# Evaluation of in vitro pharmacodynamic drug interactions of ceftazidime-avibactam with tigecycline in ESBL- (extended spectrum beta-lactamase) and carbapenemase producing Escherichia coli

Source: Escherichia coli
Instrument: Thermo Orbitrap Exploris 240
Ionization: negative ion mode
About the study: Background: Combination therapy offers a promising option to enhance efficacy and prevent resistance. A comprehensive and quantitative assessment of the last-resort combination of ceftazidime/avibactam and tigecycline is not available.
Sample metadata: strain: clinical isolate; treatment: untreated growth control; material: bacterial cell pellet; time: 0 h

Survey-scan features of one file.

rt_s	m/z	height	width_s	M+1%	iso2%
51	97.0660	3.4e5	3	-	-
51	99.0452	3.3e5	6	-	-
51	257.2124	2.9e5	3	-	-
51	343.1588	2.9e5	3	-	-
51	321.1552	2.6e5	3	-	-
51	317.1609	2.1e5	4	-	-
51	357.1748	1.4e5	3	-	-
52	297.0651	1.8e6	3	-	-
52	313.1482	1.5e6	3	-	-
52	235.1375	1.3e6	3	-	-
52	241.1811	1.1e6	3	-	-
52	243.1967	9.4e5	3	-	-
52	340.0977	4.8e5	2	-	-
52	283.1915	4.8e5	4	-	-
52	169.1236	4.3e5	3	-	-
52	319.1589	4.2e5	4	-	-
52	313.2386	4.0e5	5	-	-
52	346.0986	3.9e5	2	-	-
52	263.1324	3.8e5	3	-	-
52	315.2542	3.7e5	2	-	-
52	305.1431	3.7e5	3	-	-
52	255.1603	3.5e5	7	-	-
52	285.1710	2.6e5	6	-	-
52	740.5232	2.6e5	9	54	-
52	869.4958	2.6e5	2	-	-
52	315.1450	2.5e5	4	-	-
52	315.1815	2.5e5	4	-	-
52	121.0296	2.4e5	11	-	-
52	259.1550	2.4e5	4	-	-
52	229.1810	2.1e5	4	-	-
52	555.1754	1.9e5	3	-	-
52	387.2033	1.8e5	4	-	-
52	345.1558	1.7e5	3	-	-
52	298.0250	1.5e5	4	-	-
52	737.4174	2.2e6	2	33	-
52	781.4435	1.1e6	2	-	-
52	221.1314	1.1e6	2	-	-
52	76.4999	8.4e5	3	-	-
52	269.1396	8.1e5	4	-	-
52	213.1498	7.6e5	3	-	-
52	209.1549	7.0e5	5	-	-
52	825.4700	6.1e5	2	46	-
52	635.3493	5.0e5	2	-	-
52	241.1447	4.2e5	5	-	-
52	679.3747	4.0e5	2	-	-
52	281.1760	4.0e5	3	-	-
52	227.1654	3.3e5	4	-	-
52	177.0923	3.3e5	11	-	-
52	285.2072	3.2e5	4	-	-
52	215.1654	2.7e5	3	-	-
52	265.1811	2.7e5	5	-	-
52	134.8649	2.4e5	26	-	-
52	257.0603	2.3e5	2	-	-
52	469.1389	2.2e5	2	-	-
52	269.1760	2.1e5	4	-	-
52	343.2131	2.1e5	3	-	-
52	399.0971	2.0e5	4	-	-
52	271.1553	1.9e5	5	-	-
52	295.1550	1.7e5	5	-	-
52	225.1135	1.5e5	4	-	-
52	287.1502	1.4e5	3	-	-
52	279.1602	1.3e5	2	-	-
53	509.2887	2.0e6	3	32	-
53	253.1447	1.9e6	2	-	-
53	481.2576	1.8e6	2	26	-
53	634.4453	1.5e6	6	35	6
53	143.1079	1.3e6	2	-	-
53	483.2731	8.8e5	2	-	-
53	249.1133	8.1e5	4	23	-
53	581.2484	6.2e5	2	-	-
53	293.0716	6.2e5	3	-	-
53	379.2166	5.0e5	2	-	-
53	449.1703	4.6e5	2	-	-
53	201.0257	4.2e5	5	-	-
53	581.2947	3.3e5	4	-	-
53	155.1079	3.3e5	4	-	-
53	227.0386	3.2e5	4	-	-
53	520.3050	3.1e5	2	-	-
53	342.2402	3.1e5	9	-	-
53	713.3266	2.5e5	2	-	-
53	606.4143	2.2e5	5	-	-
53	295.1223	2.2e5	3	-	-
53	173.1185	2.1e5	2	-	-
53	669.3473	2.0e5	4	-	-
53	255.1239	1.9e5	3	-	-
53	427.2190	1.8e5	3	-	-
53	256.1921	1.7e5	2	-	-
53	243.1239	1.7e5	4	-	-
53	74.0329	1.6e5	16	-	-
53	515.2711	1.5e5	3	-	-
53	283.1665	1.2e5	3	-	-
54	702.5076	2.3e6	8	44	11
54	632.4295	8.7e5	5	31	-
54	240.0450	5.7e5	12	-	-
54	700.4919	5.1e5	7	-	-
54	416.3753	4.3e5	2	-	-
54	537.2684	4.2e5	3	-	-
54	704.4869	4.1e5	5	48	-
54	674.4760	3.9e5	7	-	-
54	691.5109	3.8e5	7	41	-
54	625.3205	3.7e5	3	-	-
54	712.4922	3.7e5	7	42	-
54	730.5031	3.5e5	7	42	-
54	493.2424	3.3e5	2	-	-
54	79.3906	3.2e5	6	-	-
54	658.4453	3.1e5	6	-	-
54	405.1442	2.9e5	9	-	-
54	487.3059	2.9e5	4	-	-
54	730.5395	2.6e5	7	42	-
54	259.1089	2.5e5	10	-	-
54	79.6146	2.2e5	6	-	-
54	676.4922	2.1e5	4	40	-
54	449.2161	2.1e5	2	-	-
54	169.0984	2.0e5	16	-	-
54	514.3248	1.9e5	3	-	-
54	251.0595	1.8e5	2	-	-
54	76.2760	1.5e5	6	-	-
54	600.3901	1.5e5	3	-	-
54	495.2395	1.2e5	2	-	-
54	136.8632	1.1e5	6	-	-
54	374.2222	3.9e5	5	-	-
54	758.5338	2.5e5	6	-	-
54	76.6114	2.4e5	7	-	-
54	191.0200	2.0e5	6	-	-
55	728.5232	4.4e5	8	54	-
55	179.0383	2.5e5	7	-	-
55	732.5185	2.0e5	7	-	-
55	306.0768	1.4e5	6	-	-
56	141.0171	1.1e6	24	-	-
56	721.4989	5.2e5	6	-	-
56	361.1180	2.6e5	4	-	-
56	156.9910	2.3e5	23	-	-
57	213.0229	1.6e5	11	-	-
58	185.0749	8.4e5	4	-	-
58	340.1882	5.8e5	9	-	-
58	376.1651	4.5e5	10	19	31
58	249.1359	4.3e5	14	12	-
58	371.1574	3.4e5	4	35	-
58	390.1807	1.5e5	6	-	-
59	178.0671	2.3e5	4	-	-
60	136.8633	1.2e5	3	-	-
61	401.2412	1.7e5	11	-	-
63	210.8611	8.6e5	14	-	-
63	208.8641	8.3e5	14	-	-
63	403.1841	1.4e5	8	-	-
63	132.8680	4.2e5	24	-	-
63	212.8583	2.8e5	13	-	-
64	134.8948	1.3e6	19	-	-
64	106.0412	7.9e5	3	-	-
64	136.8918	4.0e5	19	-	-
66	98.9492	7.1e5	6	-	-
66	83.0251	9.7e5	8	-	-
66	100.9462	2.3e5	5	-	-
66	171.8319	1.7e5	3	-	-
66	135.8949	1.5e5	19	-	-
67	136.8633	1.1e5	8	-	-
69	176.9002	1.6e5	10	-	-
69	83.0252	1.4e6	6	-	-
69	131.0364	1.7e5	3	-	-
71	167.8369	8.8e5	10	-	-
71	169.8338	7.7e5	11	-	-
71	171.8320	3.5e5	9	-	-
71	173.8292	1.3e5	10	-	-
71	338.1977	1.3e5	9	-	-
73	131.0364	2.4e5	3	-	-
74	179.0383	2.5e5	19	-	-
74	194.9060	1.9e5	4	-	-
75	138.0673	2.1e5	5	-	-
76	109.0408	1.8e6	5	-	-
76	91.0302	1.4e6	5	7	-
76	124.0517	1.1e6	5	-	-
76	97.0408	1.0e6	3	-	-
76	82.0299	5.0e5	5	-	-
76	148.0517	4.4e5	5	-	-
76	150.0674	4.0e5	4	-	-
76	96.0568	3.5e5	5	-	-
76	110.0361	3.3e5	6	-	-
76	145.0521	1.8e6	5	-	-
76	133.0521	1.4e6	5	9	6
76	132.0568	1.1e6	5	-	-
76	120.0568	1.0e6	5	-	-
76	131.0364	8.8e5	4	-	-
76	118.0412	8.3e5	5	-	-
76	172.9580	8.1e5	9	-	-
76	147.0677	7.5e5	5	-	-
76	136.0517	5.1e5	5	-	-
76	105.0459	4.9e5	5	-	-
76	123.0565	3.8e5	5	-	-
76	146.0725	3.0e5	6	-	-
76	134.0725	2.9e5	11	-	-
76	701.4936	2.6e5	22	-	-
76	293.1798	2.4e5	4	-	-
76	686.9718	1.7e5	18	-	-
76	328.1685	1.6e5	7	-	-
76	221.0308	1.6e5	7	-	-
76	81.0459	1.5e5	18	-	-
76	317.0913	1.5e5	19	-	-
76	405.1440	1.4e5	18	-	-
76	253.1114	1.4e5	3	-	-
76	139.0514	1.3e5	9	-	-
77	341.1961	2.3e5	7	-	-
77	704.5136	1.3e5	6	-	-
78	130.9443	2.5e5	16	-	-
78	187.0738	2.3e5	9	-	-
78	187.0819	2.2e5	4	-	-
78	135.0677	2.0e5	11	-	-
78	174.0674	1.8e5	8	-	-
78	158.0725	1.6e5	9	-	-
78	166.0623	1.3e5	10	-	-
78	212.0058	1.3e5	12	-	-
78	214.0929	1.3e5	4	-	-
78	203.0939	1.2e5	11	-	-
78	99.0200	6.5e5	3	-	-
78	90.0098	6.0e5	3	-	-
78	256.9612	5.7e5	14	-	-
78	108.0204	4.5e5	3	-	-
78	196.9944	3.9e5	16	-	-
78	309.1747	2.6e5	9	-	-
78	117.0206	1.6e5	5	-	-
78	233.9243	1.5e5	12	-	-
78	671.4471	1.4e5	12	-	-
78	234.9215	1.3e5	6	-	-
78	658.9410	1.3e5	6	-	-
78	125.9003	1.2e5	6	-	-
78	719.5308	1.1e5	9	-	-
79	232.9247	8.5e5	12	-	-
79	100.9337	4.4e5	16	-	-
79	292.8916	3.8e5	8	-	-
79	310.9022	3.3e5	8	-	-
79	106.0388	2.6e5	6	-	-
79	311.1561	2.2e5	5	-	-
79	314.1680	2.1e5	8	-	-
79	334.9388	1.7e5	6	-	-
79	235.1215	1.4e5	28	-	-
79	353.2164	1.3e5	16	-	-
79	379.2527	1.3e5	14	-	-
79	292.9459	1.3e5	12	-	-
79	156.0015	1.3e5	18	-	-
79	146.0361	1.3e5	5	-	-
79	294.1991	1.1e5	11	-	-
79	119.0171	7.3e5	21	-	-
79	721.4939	3.5e5	12	-	-
79	117.9288	2.5e5	17	-	-
79	311.1799	1.6e5	6	-	-
79	183.0108	1.5e5	4	-	-
80	155.0019	2.2e6	21	-	-
80	116.9286	1.9e6	7	-	-
80	284.9691	1.2e5	6	-	-
80	249.1497	1.1e5	7	-	-
81	130.9313	1.3e5	7	-	-
81	134.0473	1.3e5	9	-	-
81	227.0385	1.1e5	18	-	-
81	193.0730	1.1e5	4	-	-
81	279.1272	2.5e5	7	-	-
81	183.0111	1.4e5	5	-	-
82	94.9807	4.6e5	19	-	-
82	397.1177	1.1e5	7	-	-
83	114.9364	7.0e5	5	-	-
83	116.9346	4.5e5	5	-	-
83	277.1743	2.1e5	4	-	-
83	223.7984	1.1e5	19	-	-
83	66.0098	2.2e6	3	-	-
83	145.0521	1.9e6	3	-	-
83	186.0787	1.6e6	3	-	-
83	172.0630	1.4e6	3	-	-
83	171.0678	1.3e6	3	12	-
83	213.0895	1.3e6	3	-	-
83	157.0521	1.2e6	3	-	-
83	163.0627	1.0e6	4	-	-
83	159.0678	9.9e5	3	-	-
83	198.0787	9.2e5	3	-	-
83	225.0896	9.0e5	3	-	-
83	184.0630	6.3e5	3	-	-
83	252.1003	6.1e5	3	-	-
83	173.0834	5.5e5	9	-	-
83	107.0251	4.9e5	4	-	-
83	237.0896	4.4e5	3	-	-
83	212.0943	4.3e5	3	-	-
83	211.0739	4.2e5	3	-	-
83	174.0786	4.2e5	3	-	-
83	185.0833	4.2e5	3	-	-
83	196.0630	4.1e5	3	-	-
83	239.1052	4.1e5	3	-	-
83	175.0626	4.0e5	6	-	-
83	161.0834	3.9e5	3	-	-
83	210.0786	3.8e5	3	-	-
83	227.1051	3.7e5	3	-	-
83	183.0678	3.7e5	3	-	-
83	177.0783	3.6e5	3	-	-
83	187.0627	3.4e5	3	-	-
83	190.0736	3.4e5	9	-	-
83	155.0365	3.3e5	9	-	-
83	189.0783	3.3e5	3	-	-
83	173.0470	3.2e5	8	-	-
83	214.0735	3.2e5	3	-	-
83	266.1162	3.1e5	3	-	-
83	199.0739	3.1e5	4	-	-
83	169.0521	3.1e5	3	-	-
83	161.0471	3.0e5	3	-	-
83	202.0736	3.0e5	9	-	-
83	162.0674	2.9e5	4	-	-
83	182.0474	2.9e5	3	-	-
83	216.0891	2.9e5	8	-	-
83	170.0473	2.8e5	3	-	-
83	204.0892	2.7e5	3	-	-
83	223.0739	2.6e5	7	-	-
83	196.9721	2.6e5	3	-	-
83	240.1004	2.6e5	3	-	-
83	156.0569	2.5e5	5	-	-
83	160.0631	2.5e5	11	-	-
83	251.1051	2.5e5	4	-	-
83	201.0895	2.5e5	3	-	-
83	108.0568	2.4e5	6	-	-
83	224.0943	2.3e5	3	-	-
83	293.1268	2.3e5	3	-	-
83	94.0047	2.3e5	7	-	-
83	278.1160	2.2e5	5	-	-
83	106.0262	2.2e5	4	-	-
83	238.0847	2.1e5	4	-	-
83	230.1048	2.1e5	6	-	-
83	188.0579	2.1e5	18	-	-
83	135.0201	2.0e5	12	-	-
83	243.1000	2.0e5	16	-	-
83	201.0783	1.9e5	6	-	-
83	96.0092	1.9e5	16	-	-
83	97.0044	1.9e5	4	-	-
83	228.0892	1.9e5	12	-	-
83	241.0845	1.9e5	8	-	-
83	75.0088	1.9e5	13	-	-
83	229.0844	1.8e5	13	-	-
83	215.1051	1.8e5	8	-	-
83	160.0518	1.8e5	12	-	-
83	226.0848	1.7e5	8	-	-
83	250.0846	1.6e5	6	-	-
83	200.0579	1.6e5	13	-	-
83	191.0940	1.6e5	14	-	-
83	253.1207	1.5e5	9	-	-
83	155.1079	1.5e5	5	-	-
83	255.1002	1.5e5	5	-	-
83	218.1048	1.4e5	8	-	-
83	217.0844	1.3e5	6	-	-
83	176.0580	1.3e5	16	-	-
83	98.0361	1.3e5	9	-	-
83	189.0896	1.3e5	13	-	-
83	254.1160	1.3e5	14	-	-
83	185.0470	1.3e5	4	-	-
83	228.1005	1.2e5	7	-	-
84	92.0255	2.2e6	3	-	-
84	107.0445	1.9e6	4	-	-
84	90.0098	1.6e6	3	-	-
84	131.0364	1.6e6	3	-	-
84	133.0521	1.4e6	4	-	-
84	68.0142	1.3e6	4	-	-
84	69.0095	1.0e6	5	-	-
84	99.0201	1.0e6	6	-	-
84	130.0412	1.0e6	4	-	-
84	67.0302	9.5e5	6	-	-
84	65.9986	9.3e5	4	-	-
84	108.0204	8.3e5	5	-	-
84	122.0361	7.5e5	4	-	-
84	116.0255	5.8e5	4	-	-
84	104.0255	5.6e5	4	-	-
84	353.1796	4.7e5	6	21	-
84	95.0251	4.4e5	6	-	-
84	97.0408	4.2e5	4	-	-
84	66.0179	3.9e5	6	-	-
84	158.0474	3.7e5	3	-	-
84	147.0314	3.2e5	10	-	-
84	107.0381	3.1e5	3	-	-
84	120.0204	2.7e5	6	-	-
84	164.0467	2.7e5	6	-	-
84	119.0364	2.5e5	6	-	-
84	159.0313	1.9e5	4	-	-
84	64.0067	1.9e5	10	-	-
84	293.2069	1.9e5	5	-	-
84	108.0397	1.6e5	12	-	-
84	74.0248	1.5e5	10	-	-
84	197.0582	1.4e5	9	-	-
84	150.0310	1.3e5	15	-	-
84	138.0310	1.1e5	4	-	-
84	319.2313	8.2e5	11	24	-
84	79.0302	4.2e5	14	-	-
84	98.0248	3.2e5	11	-	-
84	337.1844	3.0e5	10	-	-
84	297.1166	2.7e5	4	-	-
84	72.9932	2.3e5	12	-	-
84	146.0473	2.0e5	14	-	-
84	263.1288	2.0e5	4	-	-
84	315.2541	1.8e5	9	-	-
84	65.0217	1.3e5	9	-	-
84	119.0252	1.2e5	11	-	-
84	94.0411	1.2e5	4	-	-
85	321.1743	9.7e5	4	17	74
85	297.2436	3.8e5	4	-	-
85	166.0545	3.1e5	19	-	-
85	473.2605	2.1e5	7	-	-
85	351.2214	2.0e5	13	-	-
85	275.0114	1.6e5	11	-	-
85	715.0037	1.2e5	9	-	-
85	203.9397	1.1e5	24	-	-
